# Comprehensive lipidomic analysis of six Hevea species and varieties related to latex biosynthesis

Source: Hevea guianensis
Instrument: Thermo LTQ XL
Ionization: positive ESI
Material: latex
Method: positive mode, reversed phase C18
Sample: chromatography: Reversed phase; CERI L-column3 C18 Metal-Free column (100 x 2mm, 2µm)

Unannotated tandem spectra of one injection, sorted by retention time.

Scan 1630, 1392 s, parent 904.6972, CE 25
904.6957 100
115.0522 2
453.2064 2
474.2995 2
600.9622 2
414.7851 2
169.9721 2
351.9831 2
132.8249 2
427.8016 2
696.8685 2
116.8719 2
492.3695 2
852.3475 2

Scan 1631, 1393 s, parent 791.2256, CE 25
791.2236 100
121.0277 89
213.0536 65
697.1763 26
789.2072 14
789.6182 14
332.6737 13
162.0532 12
208.1761 11
100.8829 10
417.8175 9
577.0307 9
102.0928 9

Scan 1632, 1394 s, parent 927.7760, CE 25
333.0721 100
909.2348 63
385.3704 35
391.2150 35
313.3309 35
307.7150 34
125.8932 32
399.4391 31
240.9725 29
440.7505 28
410.7115 26

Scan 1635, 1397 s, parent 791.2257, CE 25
791.2250 100
121.0277 83
213.0532 52
789.2139 29
697.1752 21
266.9237 10
437.3175 10
245.2739 10
157.1222 10
381.7273 10
101.8712 9
184.1288 9
726.4960 9
125.0188 9
404.1315 8

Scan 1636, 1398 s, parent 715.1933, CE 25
697.1823 100
121.0280 95
468.5716 11
280.0664 11
162.9101 11
270.2317 10
302.7134 10
339.9861 10
413.1554 9

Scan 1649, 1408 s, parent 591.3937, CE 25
591.3947 100
385.2247 4
581.7361 3
438.9278 3
311.1487 3
451.3701 3
377.1486 3
466.1792 3
437.0675 3
433.5010 3
357.7538 3

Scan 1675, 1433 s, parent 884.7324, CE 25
121.0278 100
213.0539 100
470.3451 94
397.3790 44
697.1718 35
354.7453 31
168.0630 29
246.9142 28
302.3679 28
393.7256 27
305.8014 26
320.9830 26
534.8885 25
757.9069 25
818.4108 24
136.8445 23

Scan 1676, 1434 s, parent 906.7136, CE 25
906.7115 100
100.8572 3
904.6761 1
647.4990 1
438.9359 1
223.1606 1
713.6149 1
654.1453 1
882.3228 1
144.1772 1
421.4795 1
596.1662 1
122.0792 1
387.1641 1
140.9836 1

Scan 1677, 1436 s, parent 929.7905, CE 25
333.0750 100
909.2325 56
270.7994 36
644.6219 32
109.0854 31
647.4741 30
510.8068 28
219.9537 28
583.6246 25

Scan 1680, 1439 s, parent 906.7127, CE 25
906.7114 100
100.8573 3
285.7200 1
608.7444 1
199.8518 1
131.0370 1
260.8459 1
312.7637 1
249.0386 1
793.7014 1
261.2107 1
278.2650 1
387.6863 1
414.3634 1
191.1867 1

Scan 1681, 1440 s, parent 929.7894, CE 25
333.0734 100
909.2343 45
921.2651 37
798.8550 37
355.0277 33
888.9521 32
661.0754 31
570.1088 31
320.9796 31
872.5818 31
269.8015 29
133.8644 29
913.3320 28
253.2799 27
913.1942 27
263.2584 27
605.4042 26
748.8539 25
241.1334 24

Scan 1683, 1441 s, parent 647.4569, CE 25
647.4573 100
441.2914 5
347.1765 2
591.3939 1
442.2941 1
147.1176 1

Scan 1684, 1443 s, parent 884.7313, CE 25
121.0273 100
213.0532 94
697.1933 28
397.3734 24
203.7998 23
470.3429 22
234.7625 21
250.2194 21
371.4247 21
369.8695 21
153.9771 20
122.0973 19

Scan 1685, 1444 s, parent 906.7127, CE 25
906.7121 100
100.8567 3
396.0772 2
737.4354 2
791.1103 1
769.3113 1
770.0960 1
863.1940 1
162.8536 1
237.2563 1
166.0919 1
112.9522 1
645.7760 1

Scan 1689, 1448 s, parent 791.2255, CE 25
791.2240 100
121.0276 68
213.0536 51
789.2103 23
697.1714 17
256.0086 8
716.7926 8
202.9140 7
538.4230 6

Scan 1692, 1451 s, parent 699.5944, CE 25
121.0283 100
699.5944 80
697.1873 32
429.3008 26
104.9999 23
357.2765 19
147.0462 16
270.8185 14
277.6967 13
120.9663 13
172.9173 13
236.1855 13
147.1895 12
411.6532 12
129.8844 12
209.8188 12
123.0149 12
297.8044 11
139.0513 11
407.9297 11

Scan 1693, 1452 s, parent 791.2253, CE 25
791.2230 100
121.0277 93
213.0538 48
789.2100 27
697.1799 14
623.1770 9
104.8870 8
326.3529 8
605.3675 8
118.0110 7
178.9194 7
195.0324 7
504.4869 7
384.1700 7
735.8831 6

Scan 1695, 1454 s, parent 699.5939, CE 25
121.0280 100
699.5949 53
697.1850 48
104.9999 23
663.8904 15
381.9413 15
663.1943 14
180.8757 14
659.5724 14
509.4170 13
114.9503 13
619.5251 12
474.8781 12
267.9140 12
259.7306 11
176.8104 11
148.9137 11
204.2171 11

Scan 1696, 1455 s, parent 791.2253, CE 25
791.2256 100
121.0277 99
213.0536 70
789.2106 30
697.1772 15
144.1291 11
258.2533 11
158.8531 11
732.0639 11
484.6982 10
495.9179 10
279.1636 9
441.9445 9
220.0977 8

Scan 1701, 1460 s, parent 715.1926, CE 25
697.1837 100
121.0280 91
299.3050 12
546.0498 12
701.5702 11
307.7805 11
158.8572 11
304.3776 10
382.9190 10
307.7550 10

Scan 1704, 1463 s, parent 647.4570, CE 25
647.4563 100
437.1734 4
472.5518 3
543.1454 3
162.9422 3
436.8313 3
172.1846 3
137.8375 3
313.8110 3
598.3899 3
272.0775 3
331.8273 2

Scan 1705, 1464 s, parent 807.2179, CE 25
789.2100 100
213.0534 80
710.2301 13
357.3494 11
384.9951 11
774.9672 11
297.7106 11
352.9232 11
498.2598 10
250.9339 10
103.0555 9
272.8264 9

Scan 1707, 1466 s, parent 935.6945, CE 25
291.2310 100
263.1996 35
627.4584 32
935.6930 28
347.2566 17
655.4902 14
319.2246 5
329.2454 3
235.1684 2

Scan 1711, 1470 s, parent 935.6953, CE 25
291.2310 100
263.1996 38
627.4590 35
935.6930 31
655.4901 17
347.2566 15
319.2254 6
165.1265 3
329.2460 3
235.1681 2
137.0951 2

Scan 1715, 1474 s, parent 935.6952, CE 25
291.2312 100
263.1999 36
627.4595 33
935.6940 27
655.4905 17
347.2573 16
319.2256 6
165.1267 3
329.2466 2
235.1691 2

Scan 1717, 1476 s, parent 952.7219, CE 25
291.2321 100
865.6871 58
935.6913 44
277.2153 38
950.7161 34
866.6965 31
627.4602 30
263.1984 27
305.2499 21
655.4854 19
347.2594 18
755.4072 18
950.1633 17
125.9538 15
461.6937 15
142.9745 15
739.2773 14
228.0454 14
714.5176 14
174.9103 14
280.8675 13
540.9792 12
167.9337 12
700.8728 12

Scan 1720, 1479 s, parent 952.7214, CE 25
291.2304 100
305.2464 81
950.7116 57
263.2000 34
277.2155 30
306.2491 24
949.7083 22
627.4556 17
292.2349 16
641.4749 13
865.6917 12
655.4882 10
347.2637 9
935.6867 9
670.5081 9
278.2211 8
642.4926 7
522.4590 7
277.7954 6
928.6548 6
898.3443 5
164.9900 5
877.7910 5
143.0858 5

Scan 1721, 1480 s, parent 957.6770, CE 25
957.6743 100
649.4407 10
677.4741 4
291.2283 2
650.4395 2
848.0322 2
455.7601 2
168.9367 2
426.0534 2
278.9668 2
439.9940 2
792.5275 2
289.0657 2
180.1098 2
391.6708 2
108.0467 2
132.0439 1
141.1736 1
123.9643 1

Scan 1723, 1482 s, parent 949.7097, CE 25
949.7084 100
291.2308 99
305.2461 69
277.2153 39
263.1995 29
641.4736 28
347.2565 13
627.4592 13
669.5056 13
361.2722 7
655.4926 6
333.2398 4
165.1264 4
319.2247 4
659.4808 3
329.2456 2
235.1697 2

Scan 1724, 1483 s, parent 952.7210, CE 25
291.2308 100
949.7086 65
305.2462 57
277.2152 45
950.7108 45
263.1994 25
641.4741 24
292.2338 19
306.2498 12
347.2568 11
642.4773 11
278.2182 8
627.4579 8
669.5057 7
655.4903 7
361.2726 5
333.2418 4
264.2026 4
670.5105 4
952.7229 4
165.1263 3
628.4624 3
319.2253 3
235.1685 3
656.4941 3
348.2603 2
643.4809 2

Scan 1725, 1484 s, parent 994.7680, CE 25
291.2334 100
949.7449 51
300.7321 50
235.0835 45
250.1738 45
436.8365 43
418.7756 41
229.8562 41
365.9490 41
163.9195 39

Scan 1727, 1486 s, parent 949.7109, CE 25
291.2310 100
949.7093 95
277.2154 53
305.2464 39
641.4748 30
263.1996 17
347.2568 13
655.4896 10
669.5049 7
627.4593 6
333.2413 6
361.2724 4
165.1267 4
235.1686 3
319.2260 3
659.4860 3
329.2458 2

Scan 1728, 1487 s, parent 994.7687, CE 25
949.7667 100
501.4526 92
223.2153 86
418.8771 83
789.3019 83
105.9624 81
751.6631 78
489.2000 77
136.8452 75
848.8134 75
113.1056 72

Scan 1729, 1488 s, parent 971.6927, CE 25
971.6902 100
663.4547 7
107.9656 5
677.4718 4
108.0771 3
664.4601 3
691.4817 1
649.4340 1
678.4652 1
641.4821 1
291.2306 1
347.2593 1
933.1144 1
437.0525 1
331.2218 1
745.2307 1
443.5449 1
553.1821 1
109.1060 1
782.5693 1
123.8682 1

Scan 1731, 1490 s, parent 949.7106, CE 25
291.2310 100
949.7092 78
277.2154 59
641.4740 30
305.2464 29
347.2568 13
655.4896 12
263.1996 12
333.2411 6
669.5062 5
627.4597 4
361.2725 3
165.1266 3
235.1688 3
659.4843 2
329.2469 2

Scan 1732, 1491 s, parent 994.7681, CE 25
376.8985 100
545.5284 84
475.2066 78
792.6400 76
839.8400 70
409.6611 66
121.0608 65
105.8746 64
310.9450 64
360.1578 63
466.0404 61
119.0621 60
183.9061 60
143.8513 59
173.8419 59

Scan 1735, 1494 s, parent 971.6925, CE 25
971.6910 100
663.4536 8
107.9655 4
677.4752 4
664.4564 3
691.4840 2
108.0769 2
410.7573 2
722.4715 1
605.2592 1
116.8665 1
536.4482 1
139.0042 1
835.9925 1
867.4944 1
100.1267 1

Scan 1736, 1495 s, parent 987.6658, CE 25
987.6635 100
985.7019 39
535.9842 5
488.7588 5
335.0095 4
474.8580 4
416.4852 4
506.2362 4

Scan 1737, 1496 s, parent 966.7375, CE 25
964.7280 100
305.2466 85
306.2502 49
277.2153 41
291.2306 26
278.2180 16
292.2350 15
642.4766 11
656.4941 9
966.7248 9
670.5081 7
361.2741 6
641.4725 6
362.2731 5
307.2524 5
263.1994 4
119.1554 4
896.4850 3
377.6680 3
205.2330 3
272.0844 3
462.6556 3
856.8677 3
513.8785 3
606.7222 3
109.9090 3
116.0871 3
684.4638 3

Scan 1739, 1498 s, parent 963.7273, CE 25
963.7248 100
305.2463 81
277.2152 49
291.2308 38
641.4751 15
655.4885 11
669.5051 10
361.2717 8
107.0802 5
333.2420 5
263.1999 5
347.2574 4
289.2147 3
961.7062 3
683.5182 2

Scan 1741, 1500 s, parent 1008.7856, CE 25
291.2292 100
289.2181 66
962.7217 47
115.8513 44
641.4628 44
405.9402 43
313.7118 38

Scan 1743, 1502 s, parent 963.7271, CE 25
963.7250 100
305.2464 76
277.2153 54
291.2308 40
641.4744 14
655.4899 12
669.5051 11
361.2727 7
107.0804 5
333.2415 5
347.2565 4
961.7110 3
263.1999 3
289.2148 3

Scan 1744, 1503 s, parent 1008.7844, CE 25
961.6962 100
289.2122 78
962.7213 68
291.2305 58
857.2109 54
204.9832 53
570.9462 48
157.8282 48
105.8809 47
241.7537 45
221.8900 43

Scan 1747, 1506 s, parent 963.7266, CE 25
963.7252 100
305.2464 64
277.2153 50
291.2307 40
655.4902 12
641.4733 12
669.5050 9
361.2721 7
347.2565 5
107.0804 5
961.7114 5
333.2409 4
289.2152 3
263.1988 2
165.1269 1
235.1693 1

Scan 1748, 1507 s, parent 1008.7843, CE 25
961.7200 100
289.2184 75
291.2284 72
962.6978 71
743.4066 71
388.8626 69
853.7166 62
130.8295 58
562.0959 55
967.3107 53
241.9772 52
282.7588 50

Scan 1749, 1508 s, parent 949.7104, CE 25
291.2307 100
949.7086 83
277.2153 60
641.4732 30
305.2468 20
655.4910 14
347.2577 14
263.1984 10
292.2329 7
627.4631 6
329.2470 5
868.9818 4
103.0072 4
338.0871 4
810.9279 4
718.7166 4
704.5959 4
439.2155 4
133.0142 4
238.9992 4
405.4396 3
233.8572 3
187.9681 3
184.1485 3
119.0832 3

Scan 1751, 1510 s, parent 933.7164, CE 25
291.2309 100
625.4798 40
933.7133 28
347.2564 19
655.4898 16
165.1259 3
329.2468 3
235.1682 3
289.2155 2

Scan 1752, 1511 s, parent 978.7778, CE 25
305.2466 100
277.2154 42
306.2498 15
655.4899 15
361.2723 8
683.5215 8
656.4952 6
278.2190 5
291.2310 4
333.2416 3
684.5264 3
933.7143 2

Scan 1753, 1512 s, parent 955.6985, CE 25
955.6949 100
647.4612 7
677.4787 4
526.8781 2
119.9867 2
412.8022 2
112.0137 2
158.9920 2
733.0089 2
258.1145 2
356.0600 2

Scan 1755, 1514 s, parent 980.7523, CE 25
305.2467 100
978.7440 51
977.7413 47
277.2156 43
306.2500 29
655.4905 14
278.2187 11
361.2726 8
656.4948 8
291.2312 6
683.5212 6
684.5252 4
980.7520 4
333.2413 3
307.2525 3
625.4797 3
933.7104 3
362.2761 3

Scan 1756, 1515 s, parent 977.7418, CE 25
305.2464 100
977.7407 94
277.2153 40
655.4898 17
361.2724 8
683.5204 8
333.2407 3
975.7312 2
